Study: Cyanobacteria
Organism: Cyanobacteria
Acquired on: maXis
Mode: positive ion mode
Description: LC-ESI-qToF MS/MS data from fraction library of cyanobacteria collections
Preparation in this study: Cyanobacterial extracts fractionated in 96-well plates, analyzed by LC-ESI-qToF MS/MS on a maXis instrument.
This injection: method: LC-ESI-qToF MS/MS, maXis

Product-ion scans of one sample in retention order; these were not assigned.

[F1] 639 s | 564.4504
m/z 158.964   829; 226.952   637; 350.358   188; 362.926   999; 430.914   373; 431.909   188; 434.236   254; 435.249   735; 447.214   470; 465.518   240; 489.263   223; 517.256   334; 534.261   202; 535.266   446; 535.307   219; 536.267   198; 562.296   226; 562.401   202

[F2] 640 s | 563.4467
m/z 158.966   162; 226.951   999; 252.878   158; 288.928   194; 362.928   595; 430.921   217; 433.204   168; 434.239   207; 435.251   540; 447.215   618; 461.232   246; 462.233   249; 507.273   168; 509.316   191; 517.262   288; 535.272   498; 535.298   724; 561.398   420

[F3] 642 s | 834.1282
m/z 158.961   132; 226.949   519; 362.923   127; 425.136   47; 430.913   54; 439.516   39; 494.413   42; 494.565   999; 495.569   559; 496.575   160; 498.905   48; 507.176   51; 523.620   51; 566.882   104; 702.910   45; 743.570   46; 763.577   41; 830.125   52

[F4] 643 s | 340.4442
m/z 169.960   306; 190.898   363; 265.248   338; 303.303   250; 321.307   250; 338.168   306; 338.341   999

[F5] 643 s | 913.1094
m/z 158.966   77; 226.950   348; 360.750   81; 362.918   182; 371.152   96; 430.902   121; 494.561   999; 495.566   350; 496.569   212; 507.130   83; 523.599   86; 578.758   79; 774.756   86; 838.856   81; 867.682   81; 909.650   92; 910.772   90; 911.588   83

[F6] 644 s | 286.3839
m/z 95.082   36; 138.902   29; 168.175   32; 182.938   34; 195.927   32; 217.117   40; 219.162   40; 220.939   41; 228.127   30; 242.901   37; 245.157   31; 253.793   29; 257.242   69; 268.296   33; 269.020   40; 277.914   35; 283.960   42; 284.295   999

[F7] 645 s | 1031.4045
m/z 120.046   107; 200.952   66; 226.952   206; 362.928   110; 369.196   78; 420.875   83; 440.145   71; 467.937   70; 494.563   999; 495.569   439; 496.572   100; 498.897   115; 522.586   152; 523.597   159; 578.772   66; 660.796   71; 824.275   76; 900.323   84

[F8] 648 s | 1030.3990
m/z 158.962   62; 226.951   161; 301.180   98; 362.926   85; 415.185   70; 456.832   75; 473.962   67; 494.566   999; 495.571   155; 496.567   79; 498.925   66; 522.593   160; 523.600   69; 523.632   59; 624.008   58; 662.610   66; 760.840   109; 931.463   67

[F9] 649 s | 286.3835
m/z 105.849   83; 133.957   88; 133.975   110; 160.131   88; 165.864   99; 217.190   108; 243.892   81; 245.099   94; 284.295   999; 284.332   94

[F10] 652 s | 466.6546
m/z 107.966   396; 108.090   441; 129.988   432; 158.960   837; 184.897   567; 200.956   468; 226.951   819; 242.281   765; 264.866   396; 265.955   711; 308.338   423; 335.142   477; 361.204   396; 430.911   999; 440.275   423; 463.425   504; 464.291   468; 464.515   504

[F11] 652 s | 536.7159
m/z 219.098   522; 226.956   644; 263.127   577; 264.918   510; 265.064   544; 284.292   755; 285.299   644; 318.807   510; 368.386   477; 389.910   477; 396.420   577; 413.006   566; 441.300   999; 466.811   500; 471.796   710; 509.549   477; 520.595   677; 534.555   832

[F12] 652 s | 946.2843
m/z 186.239   74; 201.958   73; 226.953   331; 242.922   150; 265.956   69; 362.936   77; 404.927   84; 408.321   66; 430.913   76; 441.294   77; 452.694   81; 494.565   999; 495.570   328; 496.571   135; 522.595   205; 523.601   170; 640.713   91; 742.849   67

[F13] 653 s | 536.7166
m/z 158.968   427; 226.950   746; 282.284   384; 284.295   485; 333.945   434; 404.967   456; 441.291   601; 442.294   463; 470.801   413; 476.942   434; 492.546   528; 510.327   470; 520.583   434; 532.539   442; 533.373   456; 533.566   398; 534.572   586; 534.602   999

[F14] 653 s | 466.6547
m/z 187.937   362; 214.160   441; 226.953   950; 232.127   529; 242.284   675; 273.162   372; 294.938   353; 301.166   353; 329.297   421; 332.137   372; 370.387   490; 383.463   401; 389.337   450; 427.293   450; 463.293   715; 463.775   509; 464.304   431; 464.515   999

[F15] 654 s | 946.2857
m/z 226.950   208; 227.953   58; 329.066   56; 338.191   56; 362.932   73; 438.508   84; 441.324   59; 442.880   56; 492.543   91; 494.564   999; 495.569   433; 496.575   225; 522.597   131; 523.605   75; 566.886   76; 714.753   56; 773.047   59; 812.949   65

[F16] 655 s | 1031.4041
m/z 226.950   291; 294.942   145; 324.380   110; 353.810   99; 362.927   139; 364.932   107; 430.920   139; 446.998   105; 485.077   101; 494.565   999; 495.567   384; 496.567   230; 687.104   101; 718.663   116; 734.587   99; 745.781   107; 796.811   99; 803.424   99

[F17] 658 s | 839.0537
m/z 158.963   235; 226.951   999; 235.134   82; 294.939   83; 362.923   199; 363.007   77; 430.913   586; 431.918   126; 498.903   248; 532.897   86; 566.889   524; 567.891   111; 634.872   331; 635.873   152; 702.864   435; 703.860   102; 770.849   115; 771.841   118

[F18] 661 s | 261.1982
m/z 177.086   316; 180.983   264; 190.977   316; 192.870   286; 203.119   323; 205.249   463; 248.117   294; 259.036   455; 259.095   338; 259.120   713; 259.166   330; 259.217   353; 259.279   999; 259.310   323

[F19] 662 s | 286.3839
m/z 147.088   78; 185.105   86; 190.111   86; 209.112   86; 214.055   93; 217.108   89; 217.880   80; 232.132   78; 263.905   89; 283.146   84; 284.121   89; 284.179   55; 284.224   84; 284.294   999; 284.326   272

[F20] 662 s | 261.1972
m/z 152.956   399; 178.982   539; 182.069   469; 200.792   380; 215.887   429; 217.882   449; 227.100   459; 242.154   389; 248.210   529; 259.063   459; 259.113   999

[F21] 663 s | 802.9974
m/z 158.964   296; 214.148   120; 226.951   999; 227.955   94; 242.926   96; 265.965   112; 273.204   98; 362.925   220; 430.914   178; 489.375   106; 494.561   132; 498.894   178; 523.594   134; 566.885   144; 634.871   214; 635.881   104; 665.433   98; 702.857   124

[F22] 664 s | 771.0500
m/z 158.962   223; 159.967   107; 220.951   127; 226.952   999; 227.959   131; 235.128   169; 247.137   103; 268.955   125; 273.185   149; 290.855   118; 362.927   274; 362.964   134; 430.911   357; 494.561   96; 498.905   278; 566.890   331; 634.879   171; 702.867   136

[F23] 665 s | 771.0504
m/z 137.060   145; 158.964   260; 226.951   999; 295.013   90; 301.010   105; 362.925   216; 389.321   102; 430.917   410; 431.921   135; 433.029   100; 498.899   194; 502.870   98; 564.862   92; 566.889   329; 634.870   222; 664.932   92; 682.459   120; 767.657   243

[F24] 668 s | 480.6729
m/z 212.234   607; 228.232   654; 229.234   547; 242.278   535; 243.946   714; 258.295   654; 271.313   630; 277.178   999; 282.309   559; 361.143   547; 371.156   595; 413.265   583; 439.301   547; 441.299   869; 442.305   821; 450.242   583; 459.164   535; 478.313   559

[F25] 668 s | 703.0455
m/z 115.074   87; 158.964   301; 170.022   89; 173.158   113; 208.948   105; 216.923   85; 226.951   999; 362.928   254; 363.932   157; 408.654   95; 430.914   817; 431.925   196; 469.178   87; 495.269   91; 495.576   85; 498.897   331; 515.892   101; 566.892   89

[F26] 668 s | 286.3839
m/z 160.203   224; 161.096   251; 208.965   240; 209.115   284; 245.887   208; 282.721   224; 284.293   999; 284.338   164

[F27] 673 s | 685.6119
m/z 200.956   403; 226.953   999; 243.944   403; 263.121   369; 270.973   342; 311.944   294; 336.919   280; 347.011   301; 373.818   390; 417.222   342; 419.432   287; 488.250   397; 498.898   397; 524.830   335; 544.942   280; 634.925   287; 649.943   335; 682.625   363

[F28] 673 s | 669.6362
m/z 158.965   735; 226.950   999; 265.956   169; 362.926   672; 363.934   268; 383.330   180; 396.990   173; 430.911   694; 463.143   198; 476.925   176; 498.904   375; 530.842   279; 558.565   176; 566.900   187; 588.300   191; 633.872   283; 640.457   206; 666.998   198

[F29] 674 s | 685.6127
m/z 106.951   453; 125.066   555; 158.965   444; 174.935   384; 216.927   418; 226.949   999; 231.197   376; 329.242   367; 525.363   359; 566.896   461; 598.395   359; 615.349   401; 641.111   453; 650.432   435; 664.987   461; 682.438   478; 683.129   401; 683.434   811

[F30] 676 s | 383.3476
m/z 130.968   156; 147.943   82; 175.049   92; 199.829   71; 214.075   87; 233.115   107; 245.131   101; 247.137   79; 249.114   68; 259.147   202; 315.208   272; 316.215   95; 317.206   110; 342.221   999; 343.225   265; 344.220   916; 345.223   108; 352.361   75

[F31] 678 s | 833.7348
m/z 158.964   272; 226.951   999; 277.169   97; 287.185   91; 294.935   107; 333.236   84; 352.279   93; 362.925   148; 430.914   340; 446.825   117; 487.889   99; 490.864   89; 566.892   206; 634.883   249; 702.867   167; 770.856   138; 798.524   93; 816.543   87

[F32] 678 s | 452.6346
m/z 111.104   500; 144.979   469; 158.963   540; 175.019   449; 226.956   999; 240.269   559; 254.277   469; 256.301   639; 261.021   769; 335.354   540; 353.330   459; 379.394   559; 385.180   649; 386.175   509; 393.454   489; 406.723   559; 450.264   669; 450.868   739

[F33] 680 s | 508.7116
m/z 154.944   340; 187.975   310; 242.281   340; 256.307   333; 257.267   303; 270.315   326; 284.291   348; 371.157   333; 381.194   356; 390.248   446; 415.213   340; 441.295   333; 460.740   310; 487.797   340; 505.829   318; 506.426   348; 506.470   310; 506.533   999

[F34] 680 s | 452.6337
m/z 144.982   789; 180.998   741; 184.884   758; 200.956   661; 203.111   628; 252.869   822; 258.286   693; 282.314   677; 306.368   661; 313.986   999; 316.890   644; 357.926   644; 362.810   741; 385.229   661; 413.261   644; 450.302   822; 450.500   644; 451.045   661

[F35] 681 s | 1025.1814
m/z 158.962   97; 226.952   149; 252.875   66; 362.926   74; 424.418   75; 430.916   134; 484.774   84; 494.564   999; 495.565   394; 495.695   81; 496.561   114; 500.958   75; 554.970   67; 565.330   71; 657.574   66; 673.760   71; 702.864   66; 1015.340   78

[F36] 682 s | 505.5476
m/z 146.124   482; 161.829   459; 184.885   999; 189.013   505; 235.128   482; 244.025   482; 252.872   471; 270.313   609; 284.296   528; 320.859   459; 321.886   494; 371.167   804; 388.861   987; 441.309   838; 449.660   448; 502.237   631; 502.330   482; 503.814   540

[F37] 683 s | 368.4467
m/z 125.133   36; 184.890   46; 198.984   38; 252.876   107; 282.316   999; 283.321   168; 298.321   32; 301.176   32; 301.225   54; 307.703   32; 308.331   166; 322.372   35; 324.327   35; 326.342   522; 327.345   184; 328.226   60; 328.346   51; 366.206   44

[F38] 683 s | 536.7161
m/z 158.962   445; 200.863   472; 226.951   472; 239.906   463; 265.958   481; 284.298   981; 284.331   563; 298.025   490; 302.168   472; 336.928   500; 404.911   727; 469.925   463; 520.572   445; 530.791   527; 534.332   509; 534.457   554; 534.591   999; 536.711   963

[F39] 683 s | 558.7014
m/z 158.960   541; 184.894   541; 217.079   506; 217.111   529; 219.092   705; 226.952   999; 230.994   506; 279.203   623; 282.973   658; 323.069   517; 352.814   623; 420.893   576; 421.926   564; 425.131   529; 510.938   611; 525.345   564; 555.852   517; 556.349   611

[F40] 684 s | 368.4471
m/z 129.989   50; 167.029   52; 179.073   52; 184.890   48; 235.128   55; 254.279   51; 282.187   56; 282.315   999; 283.320   212; 301.175   51; 308.329   172; 320.865   56; 324.325   65; 325.078   49; 326.343   532; 327.240   58; 327.344   166; 331.282   49

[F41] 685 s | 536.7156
m/z 184.883   433; 185.889   243; 247.159   259; 265.959   233; 284.295   999; 285.302   518; 286.296   481; 305.811   238; 336.919   307; 345.149   233; 352.369   243; 402.967   249; 503.812   270; 520.587   307; 521.771   280; 533.816   254; 533.958   254; 534.607   423

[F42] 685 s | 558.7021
m/z 170.051   603; 221.114   603; 226.948   925; 230.934   617; 243.951   617; 245.180   632; 252.869   617; 284.812   661; 329.240   617; 354.808   617; 362.925   999; 461.543   705; 489.283   749; 491.138   632; 492.449   632; 518.522   720; 555.345   632; 556.532   852

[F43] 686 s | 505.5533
m/z 139.122   629; 184.888   999; 232.903   493; 242.275   506; 298.970   543; 364.961   543; 388.842   900; 388.869   654; 418.064   506; 433.281   506; 467.254   567; 488.504   506; 502.478   617; 502.514   481; 503.306   555; 503.426   900; 503.506   530; 503.816   567

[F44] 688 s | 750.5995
m/z 158.967   146; 226.950   230; 285.741   129; 362.928   168; 430.912   204; 456.841   109; 494.566   212; 495.573   111; 566.884   135; 695.341   107; 709.381   999; 709.618   115; 710.388   657; 711.382   722; 712.383   192; 746.845   222; 747.850   530; 748.854   174

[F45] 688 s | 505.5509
m/z 184.886   930; 231.252   879; 242.288   775; 246.094   861; 270.313   895; 280.268   844; 321.868   861; 371.165   671; 437.250   758; 439.195   999; 439.683   706; 440.152   913; 456.858   671; 459.234   758; 502.382   775; 503.326   809; 503.432   827; 503.827   827

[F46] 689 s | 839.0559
m/z 158.965   312; 173.083   79; 226.953   999; 227.954   121; 265.966   115; 291.189   92; 294.944   160; 362.927   244; 430.916   500; 432.917   82; 498.901   228; 566.889   798; 567.891   178; 633.333   79; 634.878   318; 635.864   79; 702.866   662; 770.849   180

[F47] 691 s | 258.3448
m/z 144.934   999; 173.115   872; 178.985   727; 190.903   944; 212.240   745; 228.145   745; 233.057   600; 256.205   654; 256.259   654; 256.296   490

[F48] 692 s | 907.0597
m/z 158.965   194; 226.953   999; 227.956   146; 294.935   112; 362.925   251; 403.775   81; 430.914   171; 494.568   131; 498.902   207; 499.905   81; 566.894   190; 634.876   216; 635.880   108; 636.885   87; 702.860   557; 770.857   358; 838.842   182; 905.277   96

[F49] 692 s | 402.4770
m/z 105.067   327; 128.956   378; 129.989   487; 132.083   369; 132.989   428; 134.097   344; 150.090   999; 197.972   378; 198.956   327; 200.950   361; 265.965   655; 305.171   353; 333.215   344; 337.127   361; 384.207   411; 399.218   420; 400.288   428; 400.376   479

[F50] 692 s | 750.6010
m/z 226.950   287; 227.956   119; 309.321   113; 362.919   141; 466.528   109; 494.572   228; 495.558   128; 500.981   100; 693.348   180; 709.381   999; 710.386   311; 711.381   500; 712.381   132; 713.385   106; 746.843   339; 747.854   291; 747.973   100; 748.853   265

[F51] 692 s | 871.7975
m/z 158.967   304; 200.965   123; 216.923   190; 226.950   999; 279.034   141; 357.885   117; 362.929   194; 430.911   496; 494.563   210; 498.907   135; 566.883   245; 592.266   163; 593.280   415; 594.277   135; 595.286   159; 676.847   117; 702.867   260; 848.544   130

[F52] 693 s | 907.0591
m/z 158.966   271; 175.138   103; 226.952   999; 292.963   119; 294.938   151; 353.221   87; 362.924   210; 430.915   169; 522.602   123; 525.970   96; 551.255   89; 566.888   123; 634.875   207; 634.932   94; 635.880   110; 702.869   105; 753.069   94; 770.852   185

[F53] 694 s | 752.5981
m/z 109.925   136; 146.927   116; 173.153   113; 184.892   120; 226.951   494; 253.110   161; 387.224   122; 566.891   147; 607.253   111; 620.509   111; 693.365   136; 709.104   116; 709.382   999; 710.388   625; 711.379   587; 712.390   188; 749.504   220; 750.491   213

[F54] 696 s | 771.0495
m/z 158.962   86; 213.258   50; 226.813   62; 226.951   999; 228.948   55; 320.880   48; 362.924   186; 430.912   89; 434.889   49; 488.399   54; 498.900   232; 499.911   70; 566.889   88; 567.890   69; 634.872   270; 699.474   55; 702.867   93; 767.513   56

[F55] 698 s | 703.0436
m/z 158.964   445; 216.924   77; 226.951   999; 294.943   88; 345.170   89; 362.926   376; 430.915   877; 431.916   121; 432.918   78; 498.902   258; 566.886   365; 698.486   104; 698.989   319; 699.289   77; 699.487   380; 699.983   139; 700.498   119; 701.396   105

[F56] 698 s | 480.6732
m/z 116.105   650; 117.067   612; 175.077   437; 228.275   475; 256.296   650; 270.315   537; 306.319   462; 309.167   512; 332.159   587; 340.184   450; 343.127   450; 384.199   675; 411.104   450; 412.190   437; 439.153   537; 441.296   999; 478.291   500; 478.534   462

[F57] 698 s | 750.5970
m/z 133.986   110; 163.031   116; 226.951   381; 240.118   114; 362.931   110; 363.841   123; 494.556   137; 494.592   153; 685.450   155; 709.381   999; 710.384   575; 711.378   755; 712.380   445; 713.365   114; 727.984   144; 746.850   148; 747.847   262; 748.854   155

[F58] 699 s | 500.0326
m/z 90.979   78; 158.963   320; 184.891   67; 226.897   67; 226.952   999; 227.955   65; 294.938   65; 295.942   80; 320.870   58; 362.926   223; 371.237   57; 430.912   155; 495.569   76; 496.571   340; 496.840   69; 497.573   395; 498.347   67; 498.455   58

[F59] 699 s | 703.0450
m/z 158.967   111; 226.952   999; 294.938   79; 345.165   135; 362.925   170; 430.914   666; 431.915   150; 498.899   173; 566.885   232; 567.893   118; 633.452   88; 634.881   89; 636.877   100; 698.499   83; 698.982   515; 699.482   285; 699.995   93; 701.400   92

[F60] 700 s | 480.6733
m/z 229.274   999; 240.270   629; 242.279   677; 245.853   822; 256.263   709; 269.305   613; 284.874   741; 300.128   629; 327.083   773; 334.309   822; 399.210   806; 414.277   838; 417.328   725; 436.663   741; 441.291   661; 477.760   677; 478.047   613; 478.739   629

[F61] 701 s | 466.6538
m/z 107.085   390; 158.963   422; 197.972   365; 214.254   495; 228.961   374; 256.221   365; 256.259   374; 259.022   406; 265.967   999; 282.143   430; 310.347   406; 312.345   390; 400.993   382; 435.915   382; 448.294   374; 452.424   374; 463.781   390; 464.520   772

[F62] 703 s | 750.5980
m/z 158.964   217; 226.951   200; 362.932   99; 367.143   121; 447.900   133; 522.303   101; 595.425   88; 693.346   103; 708.526   88; 709.382   999; 710.390   248; 711.378   543; 712.383   164; 713.381   99; 746.857   192; 747.613   90; 747.844   194; 748.852   153

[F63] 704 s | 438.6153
m/z 171.062   977; 178.984   977; 200.944   888; 219.080   822; 269.298   888; 301.174   733; 302.901   888; 371.166   555; 372.181   822; 414.827   999; 436.376   644

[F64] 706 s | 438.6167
m/z 182.035   505; 186.225   540; 214.250   792; 216.926   631; 283.317   517; 285.300   471; 286.218   528; 301.177   574; 302.178   540; 334.356   563; 371.162   999; 436.463   460; 437.041   460

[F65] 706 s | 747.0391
m/z 111.119   170; 135.057   163; 184.894   177; 201.958   177; 226.950   454; 281.108   167; 430.914   198; 466.542   191; 498.901   191; 509.159   163; 613.337   163; 644.865   181; 693.349   294; 694.350   163; 709.379   999; 710.381   358; 711.385   255; 744.839   411

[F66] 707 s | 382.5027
m/z 104.110   926; 107.963   999; 147.038   726; 158.959   817; 159.165   817; 161.036   871; 226.949   708; 245.108   672; 248.123   672; 258.286   836; 292.262   763; 320.873   817; 326.339   836; 338.381   890; 343.141   817; 343.219   836; 379.196   654; 380.220   836

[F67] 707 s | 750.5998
m/z 158.965   168; 226.951   180; 227.956   106; 228.961   102; 242.927   114; 285.136   102; 377.153   102; 421.068   104; 430.910   138; 468.120   106; 709.381   999; 710.384   274; 711.378   448; 712.384   236; 746.849   224; 746.911   116; 747.849   366; 748.860   116

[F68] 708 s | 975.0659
m/z 226.951   999; 294.936   140; 362.927   240; 430.912   425; 430.973   132; 495.565   114; 498.906   134; 546.784   112; 566.889   177; 567.885   149; 634.878   173; 702.865   557; 703.861   114; 770.848   279; 772.847   159; 838.837   400; 839.850   126; 906.830   242

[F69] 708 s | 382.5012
m/z 154.162   694; 158.150   999; 158.964   525; 200.857   660; 243.941   847; 261.111   643; 269.295   677; 297.092   813; 303.148   626; 317.206   694; 330.330   762; 339.084   610; 380.208   626; 380.938   610

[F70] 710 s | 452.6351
m/z 149.129   647; 166.900   563; 176.177   549; 183.124   605; 226.260   732; 227.962   774; 229.102   816; 252.869   605; 268.098   619; 284.108   619; 315.104   999; 318.998   563; 381.296   619; 385.180   887; 386.261   563; 413.264   957; 450.217   676; 450.774   802

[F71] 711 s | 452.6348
m/z 180.979   582; 181.989   594; 195.090   822; 200.195   620; 226.250   481; 235.092   518; 243.286   632; 256.297   493; 282.283   506; 300.315   556; 334.909   556; 371.167   518; 383.100   493; 385.178   999; 419.754   670; 431.981   569; 436.480   506; 450.373   506

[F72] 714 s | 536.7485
m/z 135.051   335; 178.172   293; 194.205   342; 226.951   999; 266.284   307; 270.312   489; 282.316   314; 283.321   321; 284.290   342; 286.303   300; 304.904   300; 336.846   440; 342.851   300; 350.378   300; 371.150   356; 518.564   517; 520.588   300; 534.561   601

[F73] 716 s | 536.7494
m/z 226.954   905; 254.279   456; 256.261   386; 264.928   386; 265.960   708; 282.284   409; 296.907   370; 304.898   464; 335.015   417; 471.796   433; 492.565   488; 497.362   417; 520.575   441; 533.324   653; 533.840   417; 534.356   527; 534.561   999; 535.187   425

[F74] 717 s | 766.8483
m/z 158.965   151; 226.951   999; 236.143   73; 311.927   90; 362.924   106; 430.119   75; 430.919   168; 462.857   80; 482.379   83; 498.907   176; 499.902   75; 503.399   72; 531.172   91; 566.884   317; 635.884   116; 702.856   83; 764.532   80; 764.589   99
